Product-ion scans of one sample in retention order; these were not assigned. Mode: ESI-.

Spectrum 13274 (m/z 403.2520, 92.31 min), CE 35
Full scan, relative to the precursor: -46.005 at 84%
(145.0368, 3)
(149.0311, 5)
(153.0389, 2)
(187.1479, 2)
(264.8741, 4)
(275.3296, 2)
(285.0013, 6)
(290.0637, 4)
(309.1614, 2)
(313.3613, 5)
(331.3412, 1)
(341.3477, 11)
(343.4068, 5)
(357.0057, 24)
(359.2869, 20)
(361.3070, 7)
(367.1403, 3)
(367.7638, 2)
(369.3034, 2)
(371.4186, 9)
(381.2389, 11)
(385.2788, 100)
(387.4174, 65)

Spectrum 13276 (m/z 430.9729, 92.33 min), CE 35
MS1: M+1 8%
(153.0526, 2)
(169.0093, 100)
(170.0331, 3)
(177.0199, 4)
(216.9222, 3)
(219.1812, 7)
(231.0919, 15)
(232.0671, 2)
(257.3119, 2)
(269.1136, 18)
(281.0465, 93)
(281.9072, 4)
(288.1523, 2)
(289.8728, 2)
(330.8475, 2)
(340.3036, 3)
(341.2278, 7)
(343.0672, 5)
(349.3916, 1)
(352.2298, 1)
(356.1713, 2)
(358.1281, 3)
(368.2006, 2)
(375.3811, 3)
(383.2246, 4)
(385.0508, 5)
(386.8413, 3)
(390.9753, 2)
(393.9286, 1)
(399.3041, 20)
(401.1907, 3)
(403.6763, 2)
(412.0705, 12)
(413.0674, 19)
(413.9507, 5)
(415.3548, 4)

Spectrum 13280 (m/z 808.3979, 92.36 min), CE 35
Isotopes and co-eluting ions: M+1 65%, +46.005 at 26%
(265.1373, 9)
(297.0279, 12)
(394.2822, 8)
(402.1144, 5)
(513.3364, 24)
(519.9576, 9)
(550.4035, 16)
(553.4597, 5)
(556.3184, 10)
(610.6737, 6)
(628.4433, 7)
(635.3336, 5)
(636.5673, 8)
(648.6888, 17)
(652.6063, 7)
(656.1604, 5)
(677.1147, 10)
(698.9157, 8)
(704.9705, 17)
(710.8305, 7)
(724.1268, 19)
(728.4655, 11)
(740.6836, 9)
(743.9470, 22)
(746.6508, 17)
(748.6237, 9)
(761.7869, 36)
(764.3531, 100)
(765.1816, 6)
(771.2012, 12)
(781.7386, 6)
(788.7792, 7)
(789.5355, 21)
(790.3277, 48)
(791.3211, 20)
(792.3470, 7)

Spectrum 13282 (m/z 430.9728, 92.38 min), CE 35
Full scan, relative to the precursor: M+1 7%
(168.8950, 52)
(178.9524, 1)
(180.9230, 2)
(219.0862, 3)
(230.9434, 9)
(249.2361, 2)
(257.2647, 3)
(269.1323, 7)
(270.7922, 6)
(273.2119, 2)
(281.0931, 100)
(321.3796, 2)
(325.1953, 1)
(339.2565, 15)
(340.1509, 1)
(341.2404, 5)
(342.3793, 6)
(346.9705, 2)
(356.3585, 4)
(358.3921, 2)
(369.6878, 2)
(377.3275, 2)
(384.3003, 13)
(385.1131, 6)
(387.3767, 7)
(388.9233, 6)
(394.2527, 1)
(394.9232, 2)
(399.2338, 17)
(403.4870, 5)
(410.7169, 6)
(412.3336, 10)
(413.2836, 12)

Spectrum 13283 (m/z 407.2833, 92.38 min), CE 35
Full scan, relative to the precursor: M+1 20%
(310.9129, 1)
(343.3681, 8)
(361.1890, 2)
(389.3360, 100)

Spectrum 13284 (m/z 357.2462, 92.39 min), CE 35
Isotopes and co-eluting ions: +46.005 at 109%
(142.8783, 2)
(185.0790, 2)
(187.0256, 5)
(195.0084, 2)
(199.1535, 2)
(201.2426, 2)
(212.9645, 3)
(229.2804, 4)
(231.0342, 1)
(231.8853, 1)
(241.2828, 1)
(243.2401, 5)
(245.1065, 3)
(255.1411, 1)
(257.2175, 3)
(259.8372, 1)
(267.1408, 3)
(269.1958, 3)
(271.1917, 5)
(273.0839, 2)
(285.2892, 10)
(287.2211, 2)
(297.2885, 5)
(299.2784, 4)
(311.3754, 3)
(313.2322, 10)
(315.2628, 3)
(316.2318, 2)
(321.2907, 2)
(323.3702, 9)
(329.2276, 1)
(338.3592, 2)
(339.2909, 100)
(341.3616, 14)
(342.1776, 2)

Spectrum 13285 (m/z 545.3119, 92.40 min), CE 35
(159.9639, 2)
(174.8629, 4)
(192.8983, 1)
(345.3754, 2)
(385.3846, 10)
(389.1743, 5)
(399.4530, 3)
(417.4282, 2)
(419.3212, 1)
(439.4500, 4)
(453.3599, 62)
(471.4218, 100)
(481.3878, 3)
(490.7454, 2)
(499.2855, 7)
(501.4415, 8)
(509.3864, 2)
(513.3887, 1)
(527.4687, 8)
(529.2410, 1)

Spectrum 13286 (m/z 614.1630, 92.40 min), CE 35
(247.2506, 14)
(248.2116, 32)
(285.0872, 6)
(334.3467, 22)
(341.2592, 18)
(348.3307, 23)
(351.2039, 6)
(353.8205, 8)
(372.1309, 26)
(374.7076, 6)
(412.1736, 22)
(421.9828, 58)
(441.4226, 9)
(448.5098, 23)
(452.0135, 6)
(459.4319, 7)
(482.3779, 15)
(484.2094, 11)
(488.4587, 37)
(545.3863, 26)
(546.8529, 11)
(566.4689, 6)
(567.2330, 21)
(568.1646, 30)
(569.4848, 18)
(571.5406, 13)
(578.4113, 9)
(579.6796, 7)
(581.8427, 17)
(584.2188, 40)
(585.5393, 28)
(591.0493, 100)
(596.3016, 85)
(598.6373, 8)
(599.7064, 28)

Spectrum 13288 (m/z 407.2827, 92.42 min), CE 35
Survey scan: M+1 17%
(343.4125, 9)
(361.1443, 2)
(389.3571, 100)

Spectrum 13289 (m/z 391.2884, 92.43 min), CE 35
(193.0715, 2)
(251.1520, 1)
(257.1866, 1)
(292.2184, 4)
(295.3320, 1)
(311.3657, 1)
(318.0353, 1)
(323.1970, 1)
(327.4081, 31)
(329.7307, 1)
(333.3338, 6)
(337.1537, 7)
(345.2169, 100)
(347.2774, 10)
(362.1653, 1)
(363.2584, 6)
(371.1243, 5)
(373.3349, 62)
(374.4204, 10)
(375.3312, 5)
(376.3469, 1)

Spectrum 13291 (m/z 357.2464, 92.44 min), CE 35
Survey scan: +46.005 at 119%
(167.1024, 1)
(171.1184, 1)
(173.1333, 1)
(185.1731, 4)
(187.0073, 4)
(199.0933, 2)
(201.2217, 5)
(203.0264, 1)
(213.1993, 3)
(215.1471, 5)
(221.0312, 1)
(229.2208, 3)
(243.0629, 7)
(245.1647, 2)
(255.3158, 1)
(257.1894, 6)
(269.2735, 2)
(271.2670, 3)
(272.9247, 3)
(285.3335, 11)
(294.2534, 1)
(295.1945, 2)
(297.2684, 8)
(313.2360, 12)
(314.2573, 1)
(315.2644, 1)
(323.3845, 4)
(325.3980, 1)
(339.2732, 100)
(341.3580, 14)
(342.3670, 3)
(343.1969, 2)

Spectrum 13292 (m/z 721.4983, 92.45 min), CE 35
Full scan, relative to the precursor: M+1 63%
(207.9257, 3)
(208.8346, 1)
(249.2770, 2)
(251.0432, 1)
(255.3057, 100)
(333.4100, 3)
(363.2383, 1)
(391.3357, 6)
(399.1215, 2)
(415.3123, 9)
(423.4340, 3)
(451.3102, 3)
(465.3919, 3)
(483.4976, 4)
(487.1652, 4)
(517.7789, 4)
(551.2192, 2)
(555.5858, 3)
(585.5637, 6)
(587.5549, 2)
(616.4633, 1)
(623.5715, 4)
(632.7371, 1)
(647.4638, 1)
(653.5524, 6)
(659.5082, 3)
(661.2702, 7)
(665.4636, 1)
(667.6369, 4)
(672.8770, 1)
(675.2534, 2)
(676.8932, 3)
(677.5093, 11)
(689.7391, 4)
(691.6565, 1)
(703.0995, 11)

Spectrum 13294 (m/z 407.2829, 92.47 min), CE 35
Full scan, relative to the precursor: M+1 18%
(343.2999, 7)
(361.1341, 1)
(389.3346, 100)

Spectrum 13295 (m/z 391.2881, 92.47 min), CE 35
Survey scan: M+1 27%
(255.3088, 1)
(277.2122, 2)
(337.3541, 6)
(345.2687, 100)
(346.6644, 3)
(348.2578, 2)
(355.2611, 1)
(357.3305, 1)
(361.0512, 1)
(371.4527, 4)
(372.1808, 3)
(373.2940, 54)
(374.3922, 7)
(375.2725, 5)

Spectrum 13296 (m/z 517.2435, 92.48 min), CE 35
(186.7831, 18)
(227.9047, 7)
(229.1113, 3)
(244.1321, 3)
(271.0554, 4)
(284.3037, 7)
(285.2020, 5)
(309.3754, 6)
(319.3073, 6)
(337.3479, 5)
(385.0538, 10)
(392.3536, 6)
(397.2676, 5)
(411.2787, 6)
(417.4572, 17)
(425.4221, 4)
(431.2288, 12)
(447.4286, 25)
(463.4270, 100)
(467.2612, 7)
(471.3243, 36)
(475.4332, 5)
(481.3202, 51)
(489.5401, 6)
(491.8398, 21)
(499.1784, 68)
(500.4120, 3)
(502.1845, 9)

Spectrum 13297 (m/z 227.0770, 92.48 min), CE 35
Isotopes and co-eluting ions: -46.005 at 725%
(95.0678, 1)
(128.9148, 1)
(133.0227, 1)
(139.1695, 2)
(148.8835, 2)
(166.9790, 2)
(181.0544, 80)
(183.1643, 8)
(207.0155, 100)
(209.0528, 69)
(211.0108, 3)

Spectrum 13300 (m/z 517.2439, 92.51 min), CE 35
(216.8604, 6)
(232.9704, 17)
(249.2965, 6)
(250.8879, 14)
(261.2216, 3)
(290.8826, 6)
(303.1713, 12)
(315.0963, 13)
(343.9739, 15)
(349.4133, 4)
(367.0247, 11)
(379.1516, 5)
(403.1919, 9)
(409.0390, 22)
(425.4398, 17)
(426.9896, 4)
(431.3019, 25)
(433.7612, 3)
(445.3945, 4)
(454.1688, 7)
(463.5565, 100)
(471.3021, 16)
(473.2299, 45)
(473.9324, 6)
(475.2175, 7)
(481.2076, 6)
(488.8804, 23)
(499.1044, 78)
(500.1669, 15)
(509.8933, 15)
(513.1102, 27)

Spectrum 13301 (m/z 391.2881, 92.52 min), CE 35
(241.0589, 2)
(295.1875, 1)
(303.9976, 1)
(307.1042, 2)
(311.0703, 1)
(316.7711, 2)
(331.6989, 1)
(333.0505, 1)
(337.2404, 5)
(345.1937, 100)
(347.2697, 3)
(349.2387, 5)
(371.3808, 7)
(373.2991, 49)
(374.4121, 9)
(375.4467, 3)

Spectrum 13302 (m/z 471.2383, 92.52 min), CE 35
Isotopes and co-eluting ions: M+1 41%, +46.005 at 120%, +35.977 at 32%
(190.2427, 4)
(210.2027, 8)
(218.0280, 4)
(227.2223, 11)
(246.9695, 7)
(254.0090, 5)
(261.2511, 15)
(267.1417, 10)
(277.1759, 8)
(286.3093, 8)
(287.3005, 8)
(289.2124, 16)
(295.1046, 77)
(305.1763, 23)
(311.3547, 59)
(312.2382, 19)
(329.1706, 4)
(347.2286, 4)
(354.7708, 5)
(387.0514, 7)
(391.2171, 14)
(400.3173, 9)
(409.3927, 75)
(415.2791, 12)
(425.9607, 100)
(426.6795, 39)
(427.4432, 50)
(435.2494, 38)
(439.2411, 9)
(452.7243, 54)
(453.4812, 82)
(454.3380, 11)
(455.5107, 7)
(456.4059, 16)
(457.1134, 8)
(462.4439, 5)

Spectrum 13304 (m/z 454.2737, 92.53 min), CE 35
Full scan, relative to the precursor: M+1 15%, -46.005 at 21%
(175.0619, 1)
(385.8961, 1)
(400.0359, 1)
(407.4782, 7)
(408.3678, 100)
(410.2198, 3)
(436.1012, 8)

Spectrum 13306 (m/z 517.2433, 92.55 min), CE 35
(159.1342, 2)
(200.9860, 9)
(232.1572, 9)
(315.6821, 3)
(337.4188, 3)
(376.7311, 3)
(382.0970, 6)
(385.4269, 3)
(387.1340, 6)
(398.9973, 9)
(418.4460, 2)
(437.2772, 4)
(439.4784, 3)
(448.9497, 2)
(455.3625, 7)
(463.4008, 100)
(471.1911, 18)
(472.8327, 11)
(480.3109, 2)
(489.0363, 11)
(499.3387, 33)
(500.0349, 2)
(501.2362, 27)

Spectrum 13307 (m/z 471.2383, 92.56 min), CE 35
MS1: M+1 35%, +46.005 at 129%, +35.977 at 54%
(203.0815, 9)
(217.1747, 6)
(243.0456, 19)
(247.2438, 7)
(260.1172, 8)
(261.2208, 27)
(283.1918, 6)
(287.2121, 36)
(295.3179, 99)
(297.2673, 8)
(305.2097, 5)
(311.2563, 69)
(313.1869, 7)
(351.3997, 7)
(355.4127, 4)
(373.3728, 10)
(383.2637, 4)
(391.4144, 20)
(396.1697, 4)
(398.9528, 12)
(409.3402, 100)
(410.3097, 9)
(412.9825, 4)
(417.3958, 10)
(425.0331, 17)
(426.2975, 31)
(427.3584, 69)
(432.7866, 4)
(435.4102, 23)
(436.3133, 8)
(440.5381, 5)
(452.4056, 19)
(453.4132, 84)
(454.9985, 10)
(456.3523, 16)
(457.5567, 5)

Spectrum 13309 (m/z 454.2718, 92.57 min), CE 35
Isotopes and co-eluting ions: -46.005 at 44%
(175.1970, 4)
(243.1312, 2)
(262.1503, 1)
(286.2081, 2)
(288.3400, 1)
(377.8582, 1)
(407.6562, 17)
(408.3470, 100)
(410.0947, 4)
(418.1122, 2)
(435.3142, 5)
(436.3137, 6)

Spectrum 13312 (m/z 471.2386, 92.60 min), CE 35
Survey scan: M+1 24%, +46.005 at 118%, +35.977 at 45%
(141.0510, 11)
(166.8698, 6)
(202.9425, 5)
(210.0620, 6)
(243.1473, 8)
(245.1033, 9)
(251.1993, 7)
(261.2899, 13)
(262.2946, 4)
(269.2730, 14)
(286.9602, 31)
(295.1980, 88)
(297.3203, 12)
(305.2353, 15)
(311.2428, 99)
(315.2715, 9)
(351.3583, 8)
(355.1185, 16)
(381.4232, 10)
(382.3670, 4)
(386.8987, 13)
(391.3673, 9)
(398.6831, 4)
(399.2950, 4)
(402.9134, 7)
(409.4716, 100)
(411.4770, 7)
(425.1853, 19)
(426.2464, 26)
(427.3037, 47)
(435.1708, 29)
(439.7297, 7)
(452.5146, 16)
(453.3410, 96)
(454.2387, 7)
(455.1443, 8)

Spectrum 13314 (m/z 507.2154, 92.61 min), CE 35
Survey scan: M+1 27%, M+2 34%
(152.0737, 7)
(206.9930, 5)
(229.1990, 6)
(235.1382, 7)
(261.1856, 6)
(295.1795, 21)
(307.2217, 5)
(311.1836, 15)
(323.3033, 7)
(341.2462, 10)
(345.1480, 6)
(367.3234, 6)
(393.3318, 7)
(397.9278, 8)
(420.2187, 13)
(423.2153, 6)
(443.1562, 40)
(445.4389, 15)
(446.6848, 8)
(449.4406, 20)
(453.0800, 11)
(459.7590, 4)
(460.4980, 26)
(461.3383, 37)
(462.7465, 85)
(463.5126, 100)
(467.2823, 19)
(469.3076, 15)
(470.9866, 19)
(475.7160, 6)
(476.8875, 13)
(478.3172, 5)
(479.3418, 11)
(480.2359, 5)
(488.9565, 43)
(489.7047, 17)

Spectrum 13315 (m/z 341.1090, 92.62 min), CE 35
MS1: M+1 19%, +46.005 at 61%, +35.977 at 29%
(118.9437, 10)
(125.0535, 8)
(143.0346, 18)
(149.1359, 5)
(155.0454, 3)
(160.9989, 28)
(174.0158, 2)
(179.0415, 79)
(184.0938, 13)
(185.1429, 6)
(186.2210, 2)
(199.0545, 6)
(206.9105, 3)
(255.1228, 9)
(257.2059, 2)
(259.1910, 3)
(261.2417, 2)
(263.2685, 2)
(265.3033, 4)
(267.2439, 2)
(272.9861, 6)
(279.3127, 14)
(281.1592, 2)
(282.1722, 5)
(284.9880, 13)
(295.2827, 6)
(296.2742, 3)
(297.3130, 48)
(298.0504, 4)
(300.0988, 2)
(301.2626, 3)
(305.2704, 6)
(313.1994, 14)
(322.0956, 27)
(323.2138, 100)
(324.2958, 19)

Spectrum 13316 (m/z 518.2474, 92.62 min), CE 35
(150.0043, 2)
(162.9102, 3)
(236.1948, 4)
(264.9813, 2)
(325.3951, 9)
(328.3178, 17)
(336.3124, 5)
(362.4108, 3)
(363.7474, 4)
(366.1650, 3)
(405.3927, 3)
(422.0406, 6)
(423.2869, 2)
(428.7269, 10)
(430.2256, 19)
(435.2938, 3)
(446.2675, 12)
(450.2107, 4)
(456.7090, 4)
(462.2254, 13)
(464.3319, 38)
(471.9059, 21)
(472.7268, 10)
(474.5015, 14)
(475.3398, 24)
(477.5347, 8)
(482.1573, 24)
(489.6508, 33)
(490.4348, 13)
(496.8537, 12)
(500.0158, 36)
(500.6764, 13)
(501.4271, 100)
(503.3193, 50)
(508.4444, 9)
(509.8378, 18)

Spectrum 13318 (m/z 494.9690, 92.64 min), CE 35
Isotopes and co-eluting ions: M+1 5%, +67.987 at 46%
(431.0335, 100)
(451.4809, 2)
(456.2745, 2)
(476.4930, 3)
(477.4041, 3)

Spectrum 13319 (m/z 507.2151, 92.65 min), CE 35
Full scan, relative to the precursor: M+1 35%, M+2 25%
(174.1237, 11)
(180.1016, 4)
(204.9607, 5)
(223.1611, 17)
(260.1251, 15)
(269.0371, 6)
(293.1879, 21)
(304.8442, 9)
(307.3343, 11)
(317.0541, 15)
(318.3768, 23)
(324.1673, 4)
(341.0227, 13)
(354.2068, 14)
(372.7789, 20)
(405.2487, 14)
(407.3681, 9)
(409.1852, 4)
(416.7519, 4)
(417.4170, 9)
(423.3230, 14)
(435.1508, 32)
(443.2538, 7)
(449.4366, 15)
(461.6815, 17)
(462.8240, 41)
(463.4715, 98)
(464.3176, 12)
(469.3359, 36)
(471.0956, 30)
(471.7131, 7)
(477.1660, 8)
(489.1039, 100)
(489.8611, 40)
(492.1608, 12)
(498.8541, 58)

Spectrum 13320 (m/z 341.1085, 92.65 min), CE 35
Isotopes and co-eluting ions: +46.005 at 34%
(100.8531, 9)
(113.0938, 8)
(118.9104, 21)
(125.0132, 5)
(126.1388, 2)
(130.9111, 3)
(135.1242, 8)
(142.9765, 28)
(149.1294, 3)
(160.9921, 11)
(179.0253, 100)
(199.0302, 10)
(208.2043, 3)
(209.1128, 10)
(213.2344, 3)
(245.2682, 4)
(255.2570, 21)
(257.2525, 19)
(258.9997, 3)
(272.2512, 6)
(279.2046, 31)
(281.1526, 14)
(285.3499, 12)
(287.2957, 4)
(295.0769, 3)
(296.0245, 5)
(297.1151, 49)
(298.2769, 7)
(299.1321, 5)
(309.0967, 6)
(311.1291, 9)
(320.8028, 5)
(322.2592, 24)
(323.2951, 97)
(324.3433, 11)
(325.2884, 29)

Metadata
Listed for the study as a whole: Petroselinum crispum, blank sample
Instrument: LTQ-FT (Thermo Fisher Scientific)
Sample: organism: Petroselinum crispum; tissue: root; cultivar: Paramount; treatment: cultivation shelf grown, 34S labeled
Study: LC-MS analysis of parsley
